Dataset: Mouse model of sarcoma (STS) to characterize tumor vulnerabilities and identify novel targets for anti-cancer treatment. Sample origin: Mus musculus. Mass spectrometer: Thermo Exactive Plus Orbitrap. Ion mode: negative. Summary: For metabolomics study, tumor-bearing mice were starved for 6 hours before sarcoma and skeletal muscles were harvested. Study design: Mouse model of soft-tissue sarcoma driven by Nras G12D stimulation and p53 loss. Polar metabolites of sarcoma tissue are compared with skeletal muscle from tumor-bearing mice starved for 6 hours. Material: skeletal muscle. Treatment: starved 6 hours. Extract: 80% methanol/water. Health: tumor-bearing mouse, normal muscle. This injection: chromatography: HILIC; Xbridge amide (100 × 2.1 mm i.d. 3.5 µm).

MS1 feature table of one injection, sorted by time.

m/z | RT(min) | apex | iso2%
290.068 | 8.25 | 3.3e4 | -
220.996 | 8.25 | 3.1e4 | -
284.126 | 8.25 | 2.3e4 | -
388.045 | 8.25 | 2.2e4 | -
118.952 | 8.25 | 2.2e4 | -
393.101 | 8.25 | 1.6e4 | -
257.089 | 8.25 | 1.5e4 | -
270.003 | 8.25 | 1.5e4 | -
192.018 | 8.25 | 1.4e4 | -
293.176 | 8.25 | 1.2e4 | -
299.006 | 8.25 | 1.2e4 | -
133.019 | 8.25 | 1.2e4 | -
158.989 | 8.25 | 1.2e4 | -
100.968 | 8.25 | 9.9e3 | -
301.966 | 8.25 | 9.3e3 | -
307.115 | 8.27 | 3.3e5 | -
250.093 | 8.27 | 1.3e5 | -
182.059 | 8.27 | 6.2e4 | -
178.945 | 8.27 | 4.3e4 | -
244.059 | 8.27 | 3.8e4 | -
572.306 | 8.27 | 3.6e4 | -
180.941 | 8.27 | 2.6e4 | -
213.099 | 8.27 | 2.4e4 | -
236.078 | 8.27 | 2.1e4 | -
196.929 | 8.27 | 1.8e4 | -
136.950 | 8.27 | 1.6e4 | -
392.073 | 8.27 | 1.5e4 | -
240.964 | 8.27 | 1.0e4 | -
493.168 | 8.29 | 7.6e4 | -
132.982 | 8.29 | 7.5e4 | -
176.044 | 8.29 | 7.4e4 | -
433.147 | 8.29 | 5.4e4 | -
202.988 | 8.29 | 3.1e4 | -
117.004 | 8.29 | 2.7e4 | -
134.973 | 8.29 | 2.2e4 | -
238.911 | 8.29 | 2.2e4 | -
152.927 | 8.29 | 2.1e4 | -
175.996 | 8.29 | 2.0e4 | -
200.955 | 8.29 | 1.8e4 | -
176.949 | 8.29 | 1.7e4 | -
147.041 | 8.29 | 1.7e4 | -
214.940 | 8.29 | 1.6e4 | -
384.996 | 8.29 | 1.1e4 | -
178.985 | 8.29 | 9.4e3 | -
176.984 | 8.31 | 6.6e4 | -
236.993 | 8.31 | 5.6e4 | -
122.985 | 8.31 | 2.5e4 | -
154.947 | 8.31 | 2.3e4 | -
378.081 | 8.31 | 1.6e4 | -
663.201 | 8.31 | 1.2e4 | -
160.977 | 8.31 | 1.0e4 | -
183.103 | 8.31 | 1.0e4 | -
280.104 | 8.33 | 1.4e5 | -
382.136 | 8.33 | 7.7e4 | -
283.142 | 8.33 | 3.3e4 | -
296.137 | 8.33 | 2.1e4 | -
263.055 | 8.36 | 1.7e5 | -
307.090 | 8.36 | 1.3e5 | -
266.088 | 8.36 | 1.1e5 | -
274.141 | 8.36 | 8.6e4 | -
350.114 | 8.36 | 6.8e4 | -
163.099 | 8.37 | 1.5e5 | -
485.129 | 8.37 | 1.2e5 | -
207.089 | 8.37 | 8.2e4 | -
383.089 | 8.37 | 8.1e4 | -
367.111 | 8.37 | 8.0e4 | -
573.147 | 8.37 | 7.3e4 | -
164.083 | 8.37 | 5.5e4 | -
499.144 | 8.39 | 1.5e5 | -
126.031 | 8.39 | 1.3e5 | -
334.126 | 8.39 | 1.3e5 | -
422.181 | 8.39 | 1.3e5 | -
137.036 | 8.39 | 7.0e4 | -
586.179 | 8.39 | 6.1e4 | -
457.051 | 8.39 | 4.5e4 | -
203.030 | 8.39 | 3.6e4 | -
411.129 | 8.39 | 1.7e4 | -
175.061 | 8.39 | 1.7e4 | -
380.135 | 8.41 | 1.6e5 | -
151.051 | 8.41 | 1.1e5 | -
178.099 | 8.41 | 7.3e4 | -
224.991 | 8.41 | 6.1e4 | -
577.206 | 8.41 | 5.1e4 | -
119.811 | 8.41 | 4.9e4 | -
169.075 | 8.41 | 2.3e4 | -
145.051 | 8.41 | 2.0e4 | -
729.271 | 8.43 | 2.7e5 | -
517.194 | 8.43 | 2.1e5 | -
381.127 | 8.43 | 1.9e5 | -
397.104 | 8.43 | 1.8e5 | -
514.299 | 8.43 | 1.3e5 | -
117.019 | 8.43 | 8.4e4 | -
587.163 | 8.43 | 8.3e4 | -
375.048 | 8.43 | 6.7e4 | -
253.130 | 8.43 | 5.2e4 | -
599.197 | 8.43 | 5.1e4 | -
426.162 | 8.43 | 5.1e4 | -
561.229 | 8.43 | 4.5e4 | -
383.120 | 8.45 | 3.4e5 | -
323.097 | 8.45 | 2.7e5 | -
425.130 | 8.45 | 2.5e5 | -
321.107 | 8.45 | 9.4e4 | -
277.070 | 8.45 | 8.6e4 | -
339.072 | 8.45 | 8.5e4 | -
260.125 | 8.45 | 8.1e4 | -
295.073 | 8.45 | 7.5e4 | -
394.185 | 8.45 | 6.1e4 | -
126.056 | 8.45 | 5.5e4 | -
101.024 | 8.45 | 5.4e4 | -
194.057 | 8.45 | 5.2e4 | -
185.112 | 8.45 | 4.1e4 | -
364.130 | 8.45 | 3.9e4 | -
304.229 | 8.45 | 3.4e4 | -
283.097 | 8.45 | 3.1e4 | -
521.126 | 8.45 | 2.0e4 | -
221.067 | 8.47 | 1.9e5 | -
443.141 | 8.47 | 1.2e5 | -
238.991 | 8.47 | 9.0e4 | -
239.234 | 8.47 | 8.4e4 | -
281.088 | 8.47 | 5.1e4 | -
465.123 | 8.47 | 4.5e4 | -
263.078 | 8.47 | 4.1e4 | -
549.167 | 8.47 | 3.8e4 | -
405.102 | 8.47 | 3.7e4 | -
279.095 | 8.47 | 3.6e4 | -
182.059 | 8.47 | 2.8e4 | -
256.105 | 8.47 | 2.7e4 | -
143.071 | 8.47 | 2.6e4 | -
419.083 | 8.47 | 2.0e4 | -
480.184 | 8.49 | 1.2e5 | -
217.119 | 8.49 | 9.8e4 | -
257.007 | 8.49 | 4.0e4 | -
250.080 | 8.49 | 3.6e4 | -
425.117 | 8.49 | 2.7e4 | -
431.142 | 8.49 | 1.8e4 | -
416.167 | 8.49 | 1.7e4 | -
122.025 | 8.49 | 1.2e4 | -
662.104 | 8.49 | 1.1e4 | -
238.982 | 8.51 | 3.3e4 | -
148.063 | 8.51 | 3.1e4 | -
284.268 | 8.51 | 2.6e4 | -
172.143 | 8.51 | 2.4e4 | -
258.182 | 8.51 | 1.9e4 | -
185.155 | 8.51 | 1.7e4 | -
444.034 | 8.51 | 1.7e4 | -
171.066 | 8.51 | 1.5e4 | -
164.072 | 8.51 | 1.5e4 | -
272.150 | 8.51 | 1.2e4 | -
247.049 | 8.51 | 1.1e4 | -
203.057 | 8.51 | 9.7e3 | -
119.017 | 8.53 | 2.1e5 | 4
161.011 | 8.53 | 4.9e4 | -
178.945 | 8.53 | 3.9e4 | -
369.022 | 8.53 | 3.6e4 | -
220.996 | 8.53 | 3.6e4 | -
175.025 | 8.53 | 3.0e4 | -
267.073 | 8.53 | 2.5e4 | -
165.019 | 8.53 | 2.4e4 | -
135.019 | 8.53 | 2.2e4 | -
252.970 | 8.53 | 2.1e4 | -
165.041 | 8.53 | 2.1e4 | -
378.982 | 8.53 | 2.1e4 | -
587.980 | 8.53 | 2.0e4 | -
349.045 | 8.53 | 1.8e4 | -
153.067 | 8.53 | 1.8e4 | -
275.017 | 8.53 | 1.7e4 | -
173.016 | 8.53 | 1.7e4 | -
145.098 | 8.53 | 1.6e4 | -
152.044 | 8.53 | 1.6e4 | -
327.182 | 8.53 | 1.5e4 | -
381.056 | 8.53 | 1.5e4 | -
168.999 | 8.53 | 1.5e4 | -
118.051 | 8.53 | 1.4e4 | -
339.993 | 8.53 | 1.3e4 | -
362.051 | 8.53 | 1.2e4 | -
120.017 | 8.53 | 1.1e4 | -
204.101 | 8.53 | 1.1e4 | -
157.036 | 8.53 | 1.0e4 | -
198.984 | 8.53 | 9.8e3 | -
205.160 | 8.53 | 9.6e3 | -
158.912 | 8.53 | 9.0e3 | -
138.020 | 8.53 | 7.8e3 | -
178.973 | 8.55 | 1.1e5 | -
274.141 | 8.55 | 1.0e5 | -
216.929 | 8.55 | 6.3e4 | -
178.960 | 8.55 | 5.2e4 | -
301.081 | 8.55 | 4.9e4 | -
221.060 | 8.55 | 4.9e4 | -
256.237 | 8.55 | 3.5e4 | -
159.114 | 8.55 | 3.0e4 | -
198.918 | 8.55 | 2.7e4 | -
448.005 | 8.55 | 2.7e4 | -
267.102 | 8.55 | 2.0e4 | -
185.093 | 8.55 | 2.0e4 | -
219.007 | 8.55 | 1.8e4 | -
271.117 | 8.55 | 1.8e4 | -
323.062 | 8.55 | 1.8e4 | -
508.013 | 8.55 | 1.7e4 | -
158.926 | 8.55 | 1.6e4 | -
246.146 | 8.55 | 1.5e4 | -
226.996 | 8.55 | 1.4e4 | -
141.011 | 8.55 | 1.3e4 | -
273.011 | 8.55 | 1.3e4 | -
223.020 | 8.55 | 1.2e4 | -
243.084 | 8.55 | 1.2e4 | -
219.000 | 8.55 | 1.2e4 | -
127.015 | 8.55 | 1.2e4 | -
321.130 | 8.55 | 1.2e4 | -
322.045 | 8.55 | 1.1e4 | -
175.947 | 8.55 | 1.1e4 | -
131.046 | 8.55 | 1.0e4 | -
368.038 | 8.55 | 9.7e3 | -
212.065 | 8.55 | 9.5e3 | -
192.103 | 8.55 | 9.1e3 | -
293.486 | 8.55 | 8.7e3 | -
104.035 | 8.55 | 8.6e3 | -
348.060 | 8.55 | 8.5e3 | -
226.090 | 8.55 | 7.9e3 | -
194.938 | 8.58 | 3.4e4 | -
244.167 | 8.58 | 3.2e4 | -
189.088 | 8.58 | 3.0e4 | -
215.010 | 8.58 | 2.3e4 | -
299.007 | 8.58 | 2.1e4 | -
172.073 | 8.58 | 1.8e4 | -
274.021 | 8.58 | 1.5e4 | -
160.962 | 8.58 | 1.4e4 | -
336.888 | 8.58 | 1.3e4 | -
441.033 | 8.58 | 1.2e4 | -
331.072 | 8.58 | 1.1e4 | -
307.081 | 8.58 | 1.1e4 | -
167.044 | 8.58 | 1.0e4 | -
184.994 | 8.58 | 9.6e3 | -
217.014 | 8.58 | 9.4e3 | -
146.065 | 8.58 | 8.4e3 | -
272.100 | 8.58 | 7.9e3 | -
252.102 | 8.60 | 6.4e4 | -
176.949 | 8.60 | 3.3e4 | -
307.151 | 8.60 | 2.6e4 | -
373.210 | 8.60 | 2.6e4 | -
302.147 | 8.60 | 2.5e4 | -
175.996 | 8.60 | 2.4e4 | -
844.718 | 8.60 | 2.3e4 | -
985.671 | 8.60 | 2.3e4 | -
135.031 | 8.60 | 2.2e4 | -
985.587 | 8.60 | 1.9e4 | -
985.504 | 8.60 | 1.9e4 | -
152.927 | 8.60 | 1.8e4 | -
157.087 | 8.60 | 1.8e4 | -
331.163 | 8.60 | 1.5e4 | -
229.012 | 8.60 | 1.5e4 | -
985.835 | 8.60 | 1.3e4 | -
261.129 | 8.60 | 8.9e3 | -
162.011 | 8.60 | 8.4e3 | -
250.021 | 8.60 | 7.8e3 | -
242.115 | 8.62 | 3.4e4 | -
260.136 | 8.62 | 2.9e4 | -
909.773 | 8.62 | 1.9e4 | -
844.648 | 8.62 | 1.6e4 | -
131.091 | 8.62 | 1.1e4 | -
183.103 | 8.62 | 1.1e4 | -
360.971 | 8.62 | 1.0e4 | -
398.131 | 8.65 | 1.9e5 | -
136.950 | 8.65 | 1.4e4 | -
234.158 | 8.65 | 1.3e4 | -
341.026 | 8.65 | 1.3e4 | -
414.212 | 8.65 | 1.1e4 | -
110.036 | 8.65 | 1.1e4 | -
102.056 | 8.65 | 9.3e3 | -
234.941 | 8.65 | 7.8e3 | -
763.197 | 8.67 | 1.4e5 | -
503.162 | 8.67 | 1.4e5 | -
545.172 | 8.67 | 6.0e4 | -
587.184 | 8.67 | 5.8e4 | -
605.195 | 8.67 | 5.1e4 | -
905.343 | 8.67 | 5.1e4 | -
687.201 | 8.67 | 4.9e4 | -
747.221 | 8.67 | 4.6e4 | -
383.120 | 8.67 | 4.2e4 | -
202.988 | 8.67 | 3.1e4 | -
232.131 | 8.67 | 2.4e4 | -
567.157 | 8.67 | 1.7e4 | -
196.929 | 8.67 | 1.5e4 | -
807.244 | 8.67 | 1.5e4 | -
141.012 | 8.67 | 1.3e4 | -
627.180 | 8.67 | 1.2e4 | -
237.993 | 8.67 | 1.1e4 | -
494.134 | 8.67 | 8.5e3 | -
342.113 | 8.67 | 8.0e3 | -
725.239 | 8.69 | 1.7e5 | 8
161.046 | 8.69 | 7.3e4 | -
728.214 | 8.69 | 2.4e4 | -
790.234 | 8.69 | 2.2e4 | -
785.178 | 8.69 | 2.2e4 | -
221.067 | 8.69 | 1.9e4 | -
711.224 | 8.69 | 1.5e4 | -
168.981 | 8.69 | 1.3e4 | -
123.902 | 8.69 | 1.2e4 | -
198.101 | 8.69 | 1.1e4 | -
142.051 | 8.69 | 8.8e3 | -
112.986 | 8.69 | 7.5e3 | -
273.157 | 8.72 | 1.9e4 | -
238.912 | 8.74 | 4.2e4 | -
241.018 | 8.74 | 1.2e4 | -
163.008 | 8.74 | 1.1e4 | -
272.089 | 8.74 | 1.1e4 | -
187.061 | 8.74 | 7.4e3 | -
132.982 | 8.77 | 1.1e5 | -
155.010 | 8.77 | 3.8e4 | -
283.029 | 8.77 | 2.1e4 | -
240.964 | 8.77 | 2.0e4 | -
447.212 | 8.77 | 2.0e4 | -
167.983 | 8.77 | 1.9e4 | -
198.954 | 8.77 | 1.6e4 | -
158.944 | 8.77 | 1.4e4 | -
174.954 | 8.77 | 1.2e4 | -
192.920 | 8.77 | 9.7e3 | -
168.949 | 8.77 | 9.2e3 | -
204.971 | 8.77 | 8.9e3 | -
240.908 | 8.77 | 8.8e3 | -
176.943 | 8.77 | 8.3e3 | -
185.118 | 8.77 | 8.1e3 | -
240.948 | 8.77 | 7.4e3 | -
129.019 | 8.79 | 4.5e4 | -
134.973 | 8.79 | 3.2e4 | -
200.955 | 8.79 | 3.0e4 | -
116.929 | 8.79 | 2.5e4 | -
256.996 | 8.79 | 2.0e4 | -
156.943 | 8.79 | 1.9e4 | -
224.916 | 8.79 | 1.9e4 | -
188.940 | 8.79 | 1.9e4 | -
180.941 | 8.79 | 1.5e4 | -
194.906 | 8.79 | 1.4e4 | -
260.893 | 8.79 | 1.3e4 | -
182.989 | 8.79 | 1.2e4 | -
180.958 | 8.79 | 1.1e4 | -
228.932 | 8.79 | 9.9e3 | -
222.915 | 8.79 | 8.3e3 | -
206.950 | 8.79 | 8.0e3 | -
203.023 | 8.81 | 2.1e5 | -
166.984 | 8.81 | 1.7e5 | -
236.993 | 8.81 | 7.2e4 | -
172.958 | 8.81 | 6.7e4 | -
176.044 | 8.81 | 6.4e4 | -
117.004 | 8.81 | 4.2e4 | -
154.947 | 8.81 | 3.3e4 | -
187.010 | 8.81 | 3.1e4 | -
181.010 | 8.81 | 2.7e4 | -
194.982 | 8.81 | 2.3e4 | -
135.031 | 8.81 | 1.4e4 | -
210.959 | 8.81 | 1.4e4 | -
196.994 | 8.81 | 1.2e4 | -
152.971 | 8.81 | 1.0e4 | -
159.015 | 8.84 | 2.9e5 | 7
827.272 | 8.84 | 2.8e5 | 10
176.984 | 8.84 | 9.2e4 | -
204.913 | 8.84 | 3.7e4 | -
160.016 | 8.84 | 3.6e4 | -
232.976 | 8.84 | 2.6e4 | -
413.131 | 8.84 | 2.3e4 | -
113.025 | 8.84 | 2.1e4 | -
143.035 | 8.84 | 2.0e4 | -
240.890 | 8.84 | 1.5e4 | -
150.042 | 8.84 | 1.4e4 | -
241.218 | 8.84 | 1.0e4 | -
201.016 | 8.84 | 8.8e3 | -
234.976 | 8.84 | 8.5e3 | -
218.007 | 8.86 | 1.0e5 | -
130.062 | 8.86 | 3.7e4 | -
138.942 | 8.86 | 2.9e4 | -
232.903 | 8.88 | 2.5e5 | -
160.949 | 8.88 | 1.9e5 | -
192.018 | 8.88 | 1.8e5 | -
116.960 | 8.88 | 1.6e5 | -
230.914 | 8.88 | 1.6e5 | -
236.918 | 8.88 | 1.6e5 | -
150.947 | 8.88 | 1.0e5 | -
196.983 | 8.88 | 8.3e4 | -
127.001 | 8.88 | 6.7e4 | -
134.926 | 8.88 | 6.3e4 | -
256.938 | 8.88 | 6.0e4 | -
224.166 | 8.88 | 4.2e4 | -
155.059 | 8.88 | 4.0e4 | -
354.915 | 8.88 | 3.6e4 | -
925.249 | 8.88 | 3.6e4 | -
156.067 | 8.88 | 1.7e4 | -
334.839 | 8.91 | 3.3e5 | -
376.907 | 8.91 | 2.8e5 | -
352.868 | 8.91 | 2.1e5 | -
450.845 | 8.91 | 2.1e5 | -
196.926 | 8.91 | 2.0e5 | -
337.092 | 8.91 | 1.9e5 | -
252.039 | 8.91 | 1.7e5 | -
328.891 | 8.91 | 1.6e5 | -
378.865 | 8.91 | 1.6e5 | -
474.883 | 8.91 | 1.5e5 | -
289.995 | 8.91 | 1.3e5 | -
254.891 | 8.91 | 1.1e5 | -
280.888 | 8.91 | 1.1e5 | -
384.996 | 8.91 | 8.4e4 | -
290.935 | 8.91 | 7.6e4 | -
